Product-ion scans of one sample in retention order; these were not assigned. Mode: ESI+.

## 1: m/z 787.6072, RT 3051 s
95.0499	67
120.9636	104
146.9780	117
164.0053	147
177.1146	77
184.0721	1000
185.0757	88
186.0821	76
263.1761	67
388.9191	68
526.3644	73
579.5403	72
645.5105	79
647.4768	116
649.5105	93
650.5135	91
699.4774	91
756.5370	77
757.5489	80
782.5593	109
783.5541	210
783.5732	151
784.4790	92
784.5763	224
785.5750	86
785.5889	151
785.6091	107
787.6138	191

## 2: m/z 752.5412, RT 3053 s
146.9819	1000
175.1435	115
184.0744	353
361.2708	266
385.2671	94
392.2692	132
441.2279	103
478.3401	108
500.2984	102
547.4611	125
551.4944	243
569.4370	112
573.4920	404
574.4867	206
611.5524	126
685.4191	102
697.4757	403
698.4631	131
709.3751	230
710.3953	96
711.3451	118
712.3761	100
725.5764	119
726.5538	108
748.6109	94
750.5102	157
750.5548	147
752.5396	573

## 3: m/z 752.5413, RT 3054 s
95.0841	150
97.1036	118
138.1327	104
146.9804	1000
157.1660	105
184.0747	591
239.2371	222
279.2688	105
307.2976	168
361.2639	250
392.2925	165
441.2476	126
478.3234	100
551.4947	518
552.5092	166
569.4512	128
570.5602	122
573.4814	446
573.5424	222
574.4825	214
612.5396	111
697.4794	240
709.3712	246
711.3818	248
725.5413	187
748.5472	192
750.5373	377
752.5304	455

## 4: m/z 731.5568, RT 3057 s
125.0023	72
184.0738	1000
729.4741	46
729.9657	51
731.5599	47

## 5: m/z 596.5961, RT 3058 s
175.9579	66
274.1801	59
278.7914	61
283.2653	613
284.2683	125
285.2756	43
296.3306	45
311.2971	329
312.3225	358
313.3283	82
314.3567	61
322.3579	38
330.3453	46
340.3559	390
341.3560	167
358.3755	51
594.3281	54
596.5959	1000

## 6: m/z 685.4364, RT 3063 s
244.1746	85
683.2476	84
683.4319	105
685.4354	1000

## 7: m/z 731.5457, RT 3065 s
184.0740	1000
185.0742	89
496.3504	50
686.4103	49
727.5480	43
729.4743	61
729.9645	44

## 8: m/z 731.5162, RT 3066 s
98.9858	45
124.9949	48
184.0739	1000
185.0775	72

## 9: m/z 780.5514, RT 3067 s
95.0851	41
122.0989	41
135.1134	42
146.9817	1000
147.9934	53
150.1326	42
184.0722	235
388.3018	57
465.2370	52
575.4943	281
576.5034	122
577.5167	187
578.5229	69
597.4896	188
598.4947	105
599.4969	164
600.4924	124
601.5131	97
721.4849	105
723.4908	66
724.5013	42
726.5939	42
776.5382	41
778.5457	54
780.5415	542

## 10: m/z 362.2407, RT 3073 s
162.8446	84
226.9464	105
316.7700	69
360.3177	93
362.2394	1000

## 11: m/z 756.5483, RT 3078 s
146.9822	420
184.0744	1000
185.0787	70
551.5015	95
573.4824	79
574.4836	56
697.4791	40
756.5482	228

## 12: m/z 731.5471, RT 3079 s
184.0731	1000
185.0750	98

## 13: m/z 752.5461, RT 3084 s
146.9820	1000
164.0340	149
164.9914	144
184.0743	618
239.2435	228
361.2667	203
385.2867	127
392.2985	149
393.3072	129
441.2365	231
542.4808	136
542.5229	136
543.5138	169
551.5029	281
552.5073	206
569.4824	164
573.4913	268
574.4758	139
697.4821	365
698.4556	169
709.3711	211
710.3763	174
711.3622	357
723.5171	151
749.5835	213
750.5108	144
750.5477	196
752.5446	742

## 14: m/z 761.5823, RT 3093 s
124.9993	75
184.0737	1000
185.0731	78
757.5549	53
758.4761	45
758.5704	390
759.5704	193

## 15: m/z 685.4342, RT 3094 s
348.2486	68
625.4154	62
683.2286	50
685.4387	1000

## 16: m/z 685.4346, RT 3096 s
280.1581	45
317.2054	33
319.2159	32
565.2060	48
682.7979	49
683.2625	28
683.4271	44
683.5375	48
685.4402	1000

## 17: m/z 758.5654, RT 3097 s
146.9817	108
184.0751	1000
185.0795	66
573.4860	45
756.5534	114
758.5692	146

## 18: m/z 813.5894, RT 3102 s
124.0045	55
125.0021	95
146.9779	242
150.1289	693
151.1263	127
184.0734	1000
185.0724	87
186.0771	56
264.2664	62
279.2767	71
344.8885	59
413.0618	61
459.2816	54
631.5068	42
721.4798	59
725.5599	54
743.6406	49
748.5124	44
757.5058	79
780.5896	101
809.5735	93
809.6199	116
810.5920	403
811.6118	150

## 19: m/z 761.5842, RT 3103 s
124.9999	50
146.9812	78
184.0732	1000
185.0715	85
625.5155	49
757.5298	44
757.5657	58
758.5672	227
759.0005	51
759.5685	150
761.5820	90

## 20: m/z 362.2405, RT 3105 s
158.9646	107
226.9385	123
360.3286	73
362.2433	1000

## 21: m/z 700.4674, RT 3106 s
125.0038	65
184.0744	1000
237.8085	70
337.2762	81
339.2819	52
364.2613	65
419.2725	55
430.8998	52
700.4623	164

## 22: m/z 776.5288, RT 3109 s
104.1162	216
146.9823	1000
157.1068	209
164.9878	181
184.0744	309
199.1297	206
234.1624	219
239.2359	228
285.2490	213
385.2776	284
387.2852	278
412.8479	191
441.2391	222
575.5032	622
576.5169	178
597.4849	731
598.4752	269
598.5101	225
633.5240	172
633.5645	175
721.4872	297
725.5444	188
772.6033	206
773.4949	322
773.6267	238
774.5314	444
774.6220	213
776.5314	359

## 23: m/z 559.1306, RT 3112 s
559.1343	1000
559.3848	81
559.5536	86

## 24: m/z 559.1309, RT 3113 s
223.9449	42
312.8848	37
342.8406	32
557.3250	34
557.4134	45
559.1342	1000

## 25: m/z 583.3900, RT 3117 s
240.9290	47
270.9966	61
296.3130	40
310.8989	66
312.8752	46
543.5896	65
583.3942	1000

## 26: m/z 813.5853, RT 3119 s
125.0009	60
135.1049	77
146.9806	331
150.1271	914
151.1315	218
152.1352	73
184.0744	1000
185.0779	172
208.0072	80
264.2699	89
328.2224	80
577.4911	73
611.5278	142
628.5624	62
631.4988	73
669.4958	63
675.5260	65
721.4940	79
726.5272	59
741.6237	58
742.5877	55
755.4924	103
781.5233	56
784.5559	72
809.5836	260
810.5062	112
810.6005	468
811.6112	380

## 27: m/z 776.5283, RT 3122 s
135.1136	129
146.9815	1000
161.1465	161
184.0735	343
195.0656	156
239.2411	208
307.2925	127
316.8614	172
387.2988	195
388.3184	148
392.2983	187
419.2859	158
465.2470	185
487.1810	158
527.3320	150
569.8506	185
575.4974	483
576.5074	201
597.4770	675
598.5883	190
634.4964	172
721.4725	359
722.4809	193
758.5996	121
773.5043	129
773.5991	206
774.5392	427
776.5289	272

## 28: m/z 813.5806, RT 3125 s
105.0735	57
135.1048	52
143.9193	57
146.9794	93
150.0360	63
150.1273	1000
151.1296	136
167.9729	64
184.0733	729
185.0656	60
185.0841	82
279.2658	59
351.2344	44
402.2512	63
627.5135	64
628.5379	40
633.5325	44
634.5480	67
675.5422	44
756.5737	43
757.9668	58
781.5259	56
782.5448	50
809.4987	47
810.5947	261
811.6031	183
813.5894	88

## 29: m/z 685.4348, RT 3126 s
150.1367	20
177.1173	23
351.2336	35
549.5012	19
618.5305	16
630.0618	30
637.1326	23
637.2017	22
638.2123	18
676.4580	20
682.8104	26
683.2549	24
683.4235	16
685.4362	1000

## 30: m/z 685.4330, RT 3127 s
303.1893	31
320.2228	23
518.1578	23
549.4904	21
625.3929	19
682.9608	32
683.2325	34
685.4365	1000

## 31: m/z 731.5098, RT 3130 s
104.1078	46
124.9952	83
184.0733	1000
185.0746	83
339.2863	79
428.4133	110
663.4741	73
667.5229	78
686.4323	123
687.4534	44
701.4698	63
712.4397	72
728.4941	63
728.5334	47
729.4639	56
729.5692	85
731.5063	89

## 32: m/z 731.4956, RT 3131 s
125.0013	41
184.0726	1000
185.0699	102
233.1755	46
496.3577	61
665.5563	48
686.4453	99
687.4340	67
700.9699	81
727.5656	51
731.4989	73

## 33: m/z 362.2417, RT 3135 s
158.9550	95
226.9377	47
226.9596	60
360.3327	154
362.2400	1000

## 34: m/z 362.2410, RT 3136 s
158.9642	128
226.9512	53
362.2406	1000

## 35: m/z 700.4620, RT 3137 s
184.0739	1000
185.0722	79
226.9558	75
354.7900	100
364.2559	68
431.7697	92
683.2058	89
700.4609	385

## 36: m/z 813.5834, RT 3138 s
134.0931	54
146.9829	71
147.9905	56
150.1288	1000
151.1322	174
184.0733	444
184.1032	77
597.4819	41
627.5280	54
810.5175	41
810.5988	192
811.6081	203
813.5915	64

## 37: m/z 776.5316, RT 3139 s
120.9663	150
121.0986	189
133.1064	203
146.9803	1000
164.0069	342
184.0736	256
392.2951	219
441.2309	239
465.2263	259
575.5018	871
576.4888	186
576.5286	329
593.4607	209
595.4518	203
597.4742	512
598.4915	326
599.5085	136
637.5489	136
713.4634	156
715.7137	233
721.4594	621
722.4621	146
773.1729	193
773.5941	196
773.6401	213
774.5400	678
774.6616	159
776.5220	309

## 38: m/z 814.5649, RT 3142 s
135.1065	50
146.9818	49
150.1274	1000
151.1319	91
184.0738	352
185.0715	43
633.5043	65
810.5116	48
810.5946	66
811.5969	125
812.5836	81
812.6262	95

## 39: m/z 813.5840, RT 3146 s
135.1038	52
146.9832	97
150.1285	1000
151.1329	199
184.0739	249
185.0747	41
810.6062	122
811.6049	127

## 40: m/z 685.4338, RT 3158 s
387.2935	14
421.1484	16
638.1884	18
660.4365	12
682.7749	15
683.2392	25
685.4352	1000

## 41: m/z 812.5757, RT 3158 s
146.9810	74
150.1277	1000
151.1321	170
184.0722	334
185.0727	55
463.2084	47
625.5053	50
743.5891	42
809.5793	49
810.6002	115
812.5740	85

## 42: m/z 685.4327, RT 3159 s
226.9632	10
227.0494	13
318.1960	8
631.1509	12
637.2220	16
658.7664	13
683.2203	18
683.2600	18
683.4225	10
685.4360	1000

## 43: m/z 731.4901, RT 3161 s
146.9775	90
184.0749	1000
185.0806	85
339.2907	77
390.2679	60
663.4684	77
664.4963	52
665.5737	60
666.5605	49
686.4468	295
687.4499	122
688.4471	65
728.4677	52
729.5372	53
731.4985	124

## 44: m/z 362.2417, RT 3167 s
114.0933	70
152.1449	68
158.9706	128
226.9499	133
237.8845	68
360.3147	53
362.2411	1000

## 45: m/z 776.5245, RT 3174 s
95.0853	314
109.0994	227
111.1020	235
133.1024	220
146.9817	1000
164.0127	295
184.0747	288
385.2676	250
387.2874	295
478.3177	224
575.4918	636
576.4810	360
593.4402	246
593.4734	420
597.4862	731
598.4949	288
599.5095	220
629.6923	239
638.5702	227
721.4671	538
722.4778	409
757.5445	242
772.5848	318
773.5129	254
773.5746	280
773.6201	341
774.5240	337
774.6321	277

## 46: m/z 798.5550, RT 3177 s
120.9660	51
121.0860	59
133.0791	63
136.1130	1000
137.1172	196
146.9852	160
164.0092	54
184.0774	192
185.0820	96
289.2820	76
319.2270	67
457.2434	112
481.9700	67
597.4944	69
647.5240	73
660.5362	52
753.4731	83
756.3615	69
780.5488	55
794.4966	76
794.5941	105
795.5259	129
795.5876	116
795.6450	89
796.0369	92
796.4744	53
796.5333	213
796.6229	119

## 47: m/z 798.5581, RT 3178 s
121.0863	66
135.0036	83
135.1183	70
136.1113	1000
137.1153	197
146.9814	171
164.0145	59
184.0734	417
185.0840	111
377.2359	88
547.8374	78
575.4824	122
653.5576	61
655.4986	67
667.4680	101
754.4373	63
755.3559	120
756.3676	55
780.5488	84
782.5596	122
783.5767	55
795.4630	76
795.5185	107
795.5933	150
796.0148	117
796.5295	246
796.6190	103

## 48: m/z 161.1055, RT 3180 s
120.0789	376
121.0939	192
131.0595	161
134.0946	1000
135.1049	541
145.0761	216
146.0817	910
147.0858	169
148.1098	521
149.1175	612
161.1051	780

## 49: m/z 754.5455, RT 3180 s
124.9935	69
125.0103	47
146.9796	150
184.0723	1000
185.0696	86
253.1584	57
320.2520	47
389.2915	48
478.3210	57
551.5011	90
573.4877	61
574.5036	52
666.4723	50
685.4360	208
687.4446	50
710.3817	46
711.3442	80
712.3570	57
725.5630	42
751.4970	77

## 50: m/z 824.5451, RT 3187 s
146.9801	205
161.1076	55
162.1304	64
163.1243	61
164.1428	1000
165.1470	114
184.0771	104
543.3448	55
573.4816	66
645.4794	130
646.4820	63
697.4600	66
698.4987	65
756.5496	75
757.5597	82
769.4745	67
771.5340	55
820.5672	57
820.6055	66
822.6375	76
822.7194	47
824.5351	149

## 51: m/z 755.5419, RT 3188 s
146.9834	114
184.0735	1000
185.0747	68
551.5035	51
552.5021	48
573.4738	84
574.4689	56
697.4578	44
698.4545	52
752.0054	63
753.5618	57

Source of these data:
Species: Homo sapiens
Mass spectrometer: maXis
Study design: Metabolomics of human cystic fibrosis lung tissue samples analysed by mass spectrometry.
Run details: clinical group: cystic fibrosis; method: maXis instrument; material: lung tissue
Dataset: CysticFibrosis LungTissue
Repository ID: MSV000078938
